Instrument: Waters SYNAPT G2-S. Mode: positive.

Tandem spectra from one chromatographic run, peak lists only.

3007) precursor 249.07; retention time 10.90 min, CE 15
(63.04 610)
(101.52 667)
(113.10 1000)
(136.27 690)
(140.97 452)
(143.52 381)
(148.42 810)
(190.98 881)
(215.96 833)
(220.98 357)

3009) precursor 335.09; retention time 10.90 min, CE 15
(78.98 174)
(79.05 161)
(108.19 179)
(122.96 387)
(126.08 128)
(129.03 145)
(131.01 189)
(138.95 1000)
(159.04 354)
(162.13 149)
(164.96 147)
(190.98 328)
(194.97 290)
(198.99 122)
(201.00 185)
(212.19 296)
(219.01 658)
(220.01 191)
(255.72 153)
(261.05 177)
(302.15 206)
(321.13 207)

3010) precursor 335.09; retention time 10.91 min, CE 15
(122.95 304)
(123.95 138)
(126.08 161)
(138.95 1000)
(140.97 180)
(148.95 104)
(154.13 106)
(156.96 257)
(159.04 124)
(162.98 195)
(164.96 212)
(172.97 166)
(176.96 127)
(181.00 151)
(190.97 234)
(190.98 324)
(195.11 123)
(208.99 248)
(219.01 452)
(220.01 108)
(321.13 226)
(321.14 156)

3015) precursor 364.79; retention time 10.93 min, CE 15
(58.81 515)
(59.28 413)
(76.17 442)
(84.08 398)
(91.53 398)
(113.11 1000)
(151.64 522)
(153.26 413)
(170.60 406)
(195.84 602)
(202.09 515)
(216.21 645)
(221.84 906)
(238.11 889)
(252.19 507)
(261.05 572)
(272.98 478)
(305.73 486)
(307.16 928)
(321.22 398)
(360.12 572)
(364.79 406)

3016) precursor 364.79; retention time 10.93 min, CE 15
(84.08 725)
(97.08 404)
(112.10 367)
(125.09 349)
(173.17 486)
(199.19 312)
(202.08 449)
(203.08 367)
(216.78 542)
(223.70 550)
(225.24 431)
(238.10 1000)
(244.34 330)
(271.15 413)
(274.89 486)
(278.12 413)
(279.13 890)
(281.15 542)
(307.15 916)
(311.99 349)
(327.07 560)
(364.79 890)

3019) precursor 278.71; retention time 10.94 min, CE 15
(56.89 438)
(57.74 472)
(70.80 652)
(83.06 562)
(85.84 382)
(99.09 494)
(111.09 831)
(113.10 823)
(113.11 783)
(115.03 562)
(118.11 1000)
(125.11 663)
(138.95 663)
(177.18 573)
(202.08 481)
(212.02 528)
(216.21 596)
(242.87 483)
(244.14 382)
(245.12 450)
(269.01 708)
(279.08 461)

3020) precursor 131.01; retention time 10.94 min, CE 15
(77.34 1000)
(78.98 518)
(125.87 486)

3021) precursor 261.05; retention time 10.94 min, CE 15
(60.28 194)
(78.98 1000)
(110.08 264)
(119.84 569)
(129.43 556)
(134.78 264)
(140.96 257)
(140.97 243)
(146.95 208)
(150.06 278)
(156.96 639)
(158.95 278)
(159.04 292)
(163.99 233)
(182.98 194)
(191.98 333)
(196.99 278)
(207.16 264)
(211.99 264)
(212.06 236)
(221.37 319)

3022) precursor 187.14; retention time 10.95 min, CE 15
(62.99 205)
(75.96 247)
(77.00 822)
(77.81 219)
(78.98 410)
(79.06 548)
(86.06 411)
(93.11 219)
(93.96 233)
(113.00 219)
(131.01 288)
(133.03 1000)

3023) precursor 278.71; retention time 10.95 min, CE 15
(56.05 717)
(84.07 293)
(87.06 292)
(99.09 303)
(99.66 281)
(105.00 344)
(133.08 404)
(138.95 838)
(140.94 354)
(143.12 1000)
(144.12 677)
(156.14 778)
(158.95 344)
(178.05 344)
(182.96 333)
(196.97 273)
(201.00 273)
(202.08 505)
(209.65 838)
(239.10 748)
(261.12 293)
(279.08 781)

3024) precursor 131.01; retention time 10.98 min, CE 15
(82.24 1000)

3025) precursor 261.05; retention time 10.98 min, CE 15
(78.99 787)
(81.00 334)
(104.95 447)
(106.96 723)
(110.37 361)
(116.93 723)
(134.94 553)
(138.95 957)
(157.96 340)
(174.97 319)
(179.14 340)
(203.09 766)
(227.08 404)
(245.57 1000)

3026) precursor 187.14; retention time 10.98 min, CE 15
(113.11 724)
(169.13 391)
(187.14 1000)

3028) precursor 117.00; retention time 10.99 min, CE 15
(53.15 500)
(61.15 536)
(64.57 583)
(64.98 975)
(67.31 536)
(69.14 829)
(70.62 362)
(72.12 366)
(74.13 551)
(75.27 877)
(82.81 756)
(85.52 390)
(100.45 1000)
(104.63 649)
(106.23 380)
(110.70 366)

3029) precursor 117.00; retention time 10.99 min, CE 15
(53.91 600)
(55.88 1000)
(117.00 957)

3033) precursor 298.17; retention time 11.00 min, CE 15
(72.08 285)
(78.59 184)
(87.09 165)
(113.11 308)
(128.07 285)
(143.12 220)
(144.12 150)
(156.96 255)
(158.11 170)
(176.07 215)
(187.62 391)
(192.83 165)
(202.08 1000)
(203.00 200)
(238.10 502)
(242.22 195)
(261.12 531)
(278.25 355)
(282.13 171)
(282.14 260)
(298.17 323)
(298.34 160)

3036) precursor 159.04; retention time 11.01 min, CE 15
(55.65 514)
(55.80 183)
(67.01 239)
(67.05 273)
(68.59 780)
(73.86 266)
(77.37 220)
(78.35 578)
(89.00 193)
(89.60 257)
(90.13 376)
(93.70 376)
(95.55 183)
(107.95 596)
(117.00 275)
(119.55 183)
(122.23 954)
(128.85 181)
(129.03 202)
(133.73 1000)
(141.03 174)
(147.15 358)

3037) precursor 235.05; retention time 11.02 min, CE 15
(69.03 363)
(70.89 494)
(78.99 339)
(97.07 341)
(98.52 857)
(107.11 406)
(107.98 978)
(111.95 286)
(138.95 956)
(139.30 286)
(148.97 308)
(156.96 450)
(159.04 569)
(159.05 332)
(173.28 242)
(190.87 363)
(194.97 450)
(196.06 286)
(196.96 251)
(208.70 253)
(217.09 286)
(235.05 1000)

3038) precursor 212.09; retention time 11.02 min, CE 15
(78.98 712)
(93.32 219)
(97.07 384)
(105.02 274)
(106.00 260)
(111.09 630)
(123.01 233)
(125.09 283)
(133.06 740)
(138.95 274)
(147.15 589)
(150.09 247)
(158.06 438)
(176.07 260)
(190.20 343)
(190.27 534)
(194.12 1000)
(199.08 233)
(212.10 548)

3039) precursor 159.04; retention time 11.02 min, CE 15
(62.99 1000)
(77.00 247)
(78.98 377)
(86.01 338)
(101.01 443)
(112.12 182)
(113.01 365)
(114.01 312)
(115.02 182)
(117.00 898)
(118.00 338)
(119.00 273)
(129.03 365)
(131.92 505)
(137.54 221)
(141.03 266)
(141.04 369)
(159.04 573)

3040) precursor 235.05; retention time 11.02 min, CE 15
(88.10 297)
(91.02 369)
(113.11 414)
(118.08 135)
(120.94 270)
(122.95 279)
(138.95 353)
(138.95 674)
(140.95 144)
(140.97 171)
(148.97 180)
(156.96 207)
(165.06 171)
(175.21 297)
(190.19 207)
(194.97 526)
(194.98 853)
(195.15 135)
(195.74 171)
(195.97 189)
(202.08 135)
(235.05 1000)

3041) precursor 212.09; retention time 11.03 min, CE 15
(74.06 290)
(81.04 306)
(84.07 645)
(97.06 290)
(111.09 496)
(129.03 548)
(136.03 355)
(143.03 242)
(143.06 226)
(151.11 564)
(154.60 1000)
(176.07 403)
(178.87 709)
(196.44 403)
(201.07 323)

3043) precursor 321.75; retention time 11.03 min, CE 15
(58.07 163)
(79.69 256)
(90.81 150)
(97.08 541)
(111.09 203)
(112.10 167)
(113.10 593)
(121.34 187)
(141.14 154)
(143.94 244)
(168.44 232)
(170.76 224)
(173.17 386)
(174.00 215)
(197.44 191)
(202.09 150)
(221.71 175)
(238.10 232)
(255.22 215)
(287.37 167)
(307.15 1000)
(314.73 342)

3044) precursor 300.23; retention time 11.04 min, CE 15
(53.59 817)
(63.42 433)
(78.98 733)
(87.09 600)
(100.07 800)
(107.21 731)
(111.09 517)
(113.11 983)
(130.13 1000)
(132.05 533)
(144.12 464)
(156.15 946)
(157.06 533)
(161.13 550)
(161.69 367)
(189.00 565)
(192.12 500)
(200.64 433)
(224.41 367)
(240.11 733)
(265.11 400)
(290.49 583)

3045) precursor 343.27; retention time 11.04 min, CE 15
(87.09 235)
(100.07 282)
(111.09 211)
(113.10 1000)
(123.30 295)
(124.00 235)
(137.10 235)
(138.10 180)
(145.30 208)
(169.15 222)
(170.45 199)
(202.08 189)
(206.09 208)
(208.14 162)
(216.54 226)
(236.70 282)
(238.11 383)
(240.22 249)
(267.40 175)
(302.30 162)
(305.13 166)
(328.16 166)

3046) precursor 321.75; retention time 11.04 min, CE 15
(85.07 150)
(97.07 324)
(97.08 193)
(98.08 148)
(113.10 1000)
(125.07 218)
(187.14 239)
(199.19 347)
(202.09 456)
(204.14 187)
(216.21 161)
(235.97 145)
(238.10 173)
(238.10 399)
(239.39 207)
(244.17 529)
(261.68 233)
(280.12 145)
(281.14 254)
(307.15 213)
(309.16 150)
(312.66 399)

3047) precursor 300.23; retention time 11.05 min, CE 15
(87.09 248)
(113.10 682)
(129.10 186)
(138.95 372)
(149.13 363)
(167.63 177)
(178.06 292)
(183.16 177)
(196.12 257)
(197.10 195)
(198.91 460)
(219.16 177)
(238.11 177)
(239.10 1000)
(242.10 221)
(252.18 381)
(255.74 203)
(263.13 239)
(281.14 203)
(282.15 203)
(290.78 265)
(300.28 265)

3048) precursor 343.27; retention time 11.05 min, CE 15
(97.07 332)
(111.09 502)
(113.11 1000)
(114.11 362)
(123.09 714)
(130.13 541)
(136.09 342)
(147.16 402)
(149.10 332)
(151.11 592)
(156.15 879)
(157.15 402)
(160.04 533)
(176.07 332)
(238.64 533)
(244.17 442)
(260.68 834)
(284.26 412)
(304.73 332)
(317.09 342)
(325.24 412)
(328.15 388)

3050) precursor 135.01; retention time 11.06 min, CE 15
(51.19 532)
(57.02 298)
(58.07 468)
(62.49 309)
(70.64 504)
(76.11 1000)
(78.15 298)
(78.99 681)
(88.91 314)
(93.89 532)
(105.41 809)
(107.44 528)
(109.00 447)
(115.97 382)
(125.33 617)

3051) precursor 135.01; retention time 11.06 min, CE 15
(95.88 1000)
(105.00 843)
(114.57 626)
(135.01 815)
(135.27 519)

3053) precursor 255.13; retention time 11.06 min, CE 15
(57.25 369)
(84.20 500)
(100.07 1000)
(107.00 426)
(108.67 385)
(114.84 443)
(117.65 606)
(137.13 451)
(138.95 590)
(140.27 418)
(147.04 475)
(158.95 361)
(158.96 394)
(158.98 361)
(199.48 688)
(202.08 874)
(202.09 651)
(203.08 713)
(205.17 615)
(235.08 377)
(238.10 366)
(255.13 558)

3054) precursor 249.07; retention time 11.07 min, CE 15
(58.01 583)
(61.27 444)
(63.37 861)
(91.83 528)
(109.48 1000)
(132.06 472)
(150.02 889)
(189.68 833)
(202.09 417)

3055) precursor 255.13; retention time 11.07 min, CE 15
(78.98 379)
(95.63 320)
(100.07 680)
(113.93 757)
(118.64 259)
(136.57 970)
(138.02 333)
(138.95 785)
(140.94 342)
(148.04 286)
(149.07 305)
(156.96 388)
(160.04 646)
(173.17 379)
(177.13 517)
(201.10 369)
(202.08 887)
(204.54 443)
(238.10 378)
(238.10 361)
(238.11 1000)
(240.10 591)

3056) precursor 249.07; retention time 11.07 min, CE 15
(88.26 875)
(112.26 375)
(137.10 600)
(138.10 575)
(167.61 675)
(231.06 1000)
(249.06 600)
(249.07 400)

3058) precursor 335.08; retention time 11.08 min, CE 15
(79.06 203)
(80.06 346)
(122.95 220)
(138.95 1000)
(139.95 203)
(140.96 176)
(156.96 578)
(159.04 256)
(164.96 336)
(177.00 161)
(189.00 175)
(190.98 223)
(194.97 176)
(201.00 302)
(219.01 615)
(220.00 346)
(220.92 292)
(220.98 260)
(220.99 226)
(261.05 699)
(262.76 308)
(275.20 223)

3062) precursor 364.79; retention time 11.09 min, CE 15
(53.74 284)
(75.12 460)
(84.15 420)
(97.07 352)
(113.11 842)
(119.68 722)
(127.61 318)
(138.95 273)
(143.11 312)
(178.37 347)
(197.69 312)
(231.19 335)
(238.11 545)
(248.67 420)
(261.05 369)
(279.13 320)
(281.14 415)
(282.14 358)
(307.16 1000)
(324.27 278)
(335.26 449)
(350.19 455)

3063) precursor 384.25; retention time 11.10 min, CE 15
(63.12 272)
(113.11 853)
(139.11 211)
(182.15 326)
(184.16 279)
(216.21 245)
(238.11 932)
(239.10 333)
(242.18 415)
(256.23 456)
(260.26 224)
(261.11 218)
(281.14 701)
(290.12 503)
(298.17 586)
(307.16 286)
(313.73 218)
(324.32 292)
(350.93 497)
(368.28 571)
(379.12 313)
(384.25 1000)

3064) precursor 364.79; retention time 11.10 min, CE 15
(82.07 309)
(100.08 500)
(111.09 354)
(113.11 862)
(126.10 309)
(127.64 309)
(134.11 636)
(148.58 391)
(152.13 336)
(173.17 300)
(199.17 764)
(205.08 455)
(216.21 301)
(238.10 391)
(243.14 318)
(255.12 391)
(279.13 373)
(281.12 473)
(281.14 536)
(282.92 300)
(322.25 1000)
(350.20 436)

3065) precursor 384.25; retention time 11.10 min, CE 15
(87.09 687)
(113.11 1000)
(127.08 505)
(156.15 515)
(172.08 414)
(173.17 636)
(199.78 485)
(202.08 444)
(238.10 990)
(245.12 364)
(260.98 344)
(281.15 361)
(324.18 909)
(326.75 374)
(340.57 344)
(342.21 364)
(345.33 727)
(349.21 364)
(356.28 565)
(359.29 344)
(384.24 396)
(384.25 719)

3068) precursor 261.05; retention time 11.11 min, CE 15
(78.99 397)
(94.32 459)
(105.97 238)
(111.31 413)
(125.28 263)
(135.01 349)
(138.95 540)
(140.31 651)
(152.67 556)
(154.23 254)
(171.11 254)
(190.98 254)
(191.98 1000)
(215.39 619)
(221.19 270)
(230.95 254)

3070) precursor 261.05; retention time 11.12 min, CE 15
(60.98 1000)
(79.05 1000)
(81.04 388)
(113.10 388)
(126.99 347)
(135.01 326)
(136.97 347)
(157.14 326)
(163.28 326)
(194.50 449)
(205.90 714)
(261.26 531)

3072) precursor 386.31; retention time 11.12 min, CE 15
(79.06 441)
(83.68 1000)
(86.02 520)
(87.09 480)
(132.27 529)
(143.07 579)
(156.15 363)
(158.30 745)
(173.53 480)
(184.13 373)
(199.89 373)
(214.20 687)
(219.87 382)
(238.10 392)
(254.69 373)
(255.13 382)
(259.25 408)
(278.71 373)
(288.31 363)
(326.34 373)
(341.49 382)
(346.17 412)

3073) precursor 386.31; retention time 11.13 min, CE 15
(84.08 456)
(84.56 456)
(113.10 853)
(113.32 471)
(129.10 1000)
(147.63 485)
(156.14 499)
(156.14 441)
(157.96 662)
(159.04 706)
(172.14 544)
(198.18 499)
(207.09 735)
(283.95 456)
(296.21 824)
(316.76 471)
(324.18 603)
(326.50 515)
(347.40 838)
(368.79 544)
(371.08 471)
(380.01 500)

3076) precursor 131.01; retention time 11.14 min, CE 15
(57.83 267)
(64.57 1000)
(68.70 467)
(69.53 317)
(80.89 733)
(84.20 367)
(92.48 631)
(93.09 800)
(93.80 450)
(101.93 467)
(112.48 444)
(113.00 250)
(115.01 583)
(122.56 565)
(130.68 333)

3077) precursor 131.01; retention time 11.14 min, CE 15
(53.16 1000)
(70.29 363)
(73.33 585)
(78.99 580)
(86.99 585)
(98.58 659)

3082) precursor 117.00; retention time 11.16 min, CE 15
(51.37 393)
(53.49 393)
(53.66 589)
(56.75 357)
(65.58 458)
(66.13 1000)
(70.59 821)
(79.21 554)
(79.43 411)
(79.81 768)
(84.08 443)
(85.95 857)
(95.71 428)
(100.11 1000)
(103.12 303)

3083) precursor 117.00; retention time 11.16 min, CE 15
(89.53 192)
(103.22 562)
(105.31 1000)
(112.15 397)

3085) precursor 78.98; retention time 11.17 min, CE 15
(52.96 978)
(55.87 294)
(61.56 294)
(63.16 384)
(65.75 627)
(66.19 706)
(67.72 373)
(75.02 1000)
(75.53 291)
(75.79 490)
(79.18 314)

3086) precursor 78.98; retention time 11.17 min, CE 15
(59.99 1000)

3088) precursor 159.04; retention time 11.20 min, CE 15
(55.28 167)
(65.08 167)
(71.41 333)
(75.40 300)
(75.46 178)
(86.57 167)
(87.03 211)
(97.01 889)
(97.92 332)
(111.02 244)
(114.76 378)
(117.00 344)
(125.86 211)
(127.95 378)
(129.04 1000)
(130.03 278)
(132.05 211)
(141.03 933)
(146.09 544)
(148.56 244)
(159.04 244)

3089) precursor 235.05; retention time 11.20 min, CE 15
(84.08 252)
(110.44 109)
(119.10 245)
(135.01 292)
(138.95 1000)
(142.13 231)
(144.08 163)
(150.03 190)
(151.21 224)
(160.04 428)
(164.96 136)
(166.94 347)
(175.99 143)
(179.11 422)
(180.14 190)
(187.14 381)
(188.68 224)
(190.98 415)
(194.97 116)
(202.08 211)
(204.40 218)
(235.06 116)

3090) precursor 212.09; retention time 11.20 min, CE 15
(78.99 343)
(79.18 229)
(103.02 257)
(125.76 314)
(130.67 872)
(132.04 742)
(137.68 370)
(138.95 229)
(140.96 214)
(147.16 343)
(158.06 614)
(165.12 400)
(176.07 500)
(182.11 1000)
(184.20 214)
(194.90 329)
(198.00 229)

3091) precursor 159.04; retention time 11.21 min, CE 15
(62.99 617)
(77.01 242)
(78.99 367)
(85.07 150)
(87.02 392)
(88.06 275)
(89.01 258)
(97.01 208)
(99.42 148)
(110.70 217)
(113.00 258)
(115.02 208)
(117.00 549)
(117.11 242)
(118.00 200)
(128.06 267)
(131.01 382)
(133.05 166)
(141.03 1000)
(143.03 242)
(159.04 306)
(159.05 188)

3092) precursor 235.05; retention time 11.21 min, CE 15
(87.09 441)
(104.95 515)
(111.09 338)
(113.11 338)
(117.21 412)
(118.09 279)
(123.95 424)
(130.13 588)
(133.12 308)
(135.01 288)
(138.95 1000)
(139.06 794)
(154.97 353)
(157.03 323)
(157.10 323)
(158.06 427)
(159.04 456)
(176.96 456)
(187.14 662)
(192.97 338)
(231.01 353)
(235.05 588)

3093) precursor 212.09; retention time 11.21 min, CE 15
(78.98 373)
(122.95 856)
(122.96 262)
(126.10 254)
(128.12 508)
(135.01 441)
(140.96 254)
(141.96 322)
(147.05 729)
(150.10 1000)
(156.15 406)
(158.06 593)
(159.06 356)
(177.07 356)
(190.90 491)
(191.85 390)
(204.82 661)
(212.09 441)
(212.17 254)

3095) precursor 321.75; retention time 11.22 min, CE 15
(50.65 426)
(64.12 366)
(78.98 695)
(84.07 516)
(97.08 683)
(98.33 351)
(112.10 381)
(113.10 1000)
(139.10 523)
(143.12 613)
(176.66 710)
(192.99 523)
(204.18 366)
(232.76 493)
(238.10 530)
(253.80 523)
(259.28 538)
(260.26 374)
(265.20 374)
(280.11 478)
(307.16 613)
(308.16 516)

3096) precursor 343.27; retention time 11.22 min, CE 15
(113.11 898)
(114.82 511)
(130.13 381)
(139.07 482)
(140.11 381)
(156.14 432)
(168.25 324)
(187.55 338)
(197.52 324)
(202.09 1000)
(203.08 411)
(222.66 360)
(226.15 561)
(238.11 460)
(285.27 482)
(327.22 353)
(328.15 491)
(328.16 789)
(334.23 353)
(341.04 432)
(341.29 317)
(343.21 324)

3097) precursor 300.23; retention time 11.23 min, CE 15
(80.98 558)
(82.06 259)
(84.08 279)
(96.07 389)
(113.11 1000)
(125.04 428)
(147.63 329)
(156.15 279)
(164.96 329)
(173.17 289)
(182.16 419)
(184.08 279)
(199.14 269)
(200.98 498)
(202.08 409)
(219.91 269)
(225.20 329)
(240.23 419)
(245.12 309)
(259.25 528)
(270.16 269)
(298.27 438)

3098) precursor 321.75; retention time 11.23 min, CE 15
(84.08 301)
(87.09 301)
(97.07 341)
(111.09 515)
(112.10 566)
(113.10 1000)
(156.15 272)
(202.78 289)
(203.08 289)
(216.21 191)
(217.21 295)
(217.63 202)
(238.08 179)
(238.10 688)
(259.25 173)
(277.11 254)
(278.12 179)
(285.27 198)
(307.15 438)
(307.16 202)
(308.17 237)
(315.59 277)

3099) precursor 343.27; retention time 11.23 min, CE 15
(87.09 919)
(98.08 323)
(113.11 1000)
(135.01 375)
(136.08 313)
(151.10 441)
(187.14 331)
(200.93 323)
(201.18 331)
(208.14 302)
(241.53 294)
(242.15 294)
(247.10 250)
(256.13 368)
(277.71 265)
(281.15 463)
(292.77 346)
(313.74 294)
(324.19 662)
(325.12 338)
(327.98 309)
(328.16 294)

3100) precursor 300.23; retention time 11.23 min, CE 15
(70.06 311)
(84.08 753)
(86.06 269)
(87.09 871)
(99.08 376)
(111.09 269)
(113.11 1000)
(113.19 441)
(123.58 344)
(130.14 280)
(143.12 462)
(173.17 516)
(186.09 430)
(203.08 419)
(221.64 516)
(239.60 376)
(240.09 312)
(240.23 280)
(260.10 473)
(266.25 258)
(269.24 538)
(286.27 387)

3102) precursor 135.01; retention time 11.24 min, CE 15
(52.36 694)
(52.79 653)
(60.29 775)
(78.98 362)
(80.16 653)
(81.37 319)
(84.88 490)
(87.40 367)
(93.80 531)
(103.77 347)
(133.02 1000)
(133.05 388)
(135.00 388)

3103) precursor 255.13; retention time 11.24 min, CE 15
(69.05 326)
(71.05 198)
(100.08 442)
(110.88 251)
(113.10 497)
(127.49 139)
(127.72 182)
(130.13 230)
(138.10 139)
(138.95 219)
(156.15 251)
(157.96 193)
(158.06 294)
(164.96 332)
(176.07 344)
(176.07 184)
(182.14 139)
(189.42 198)
(202.09 1000)
(219.11 219)
(238.10 686)
(239.11 182)
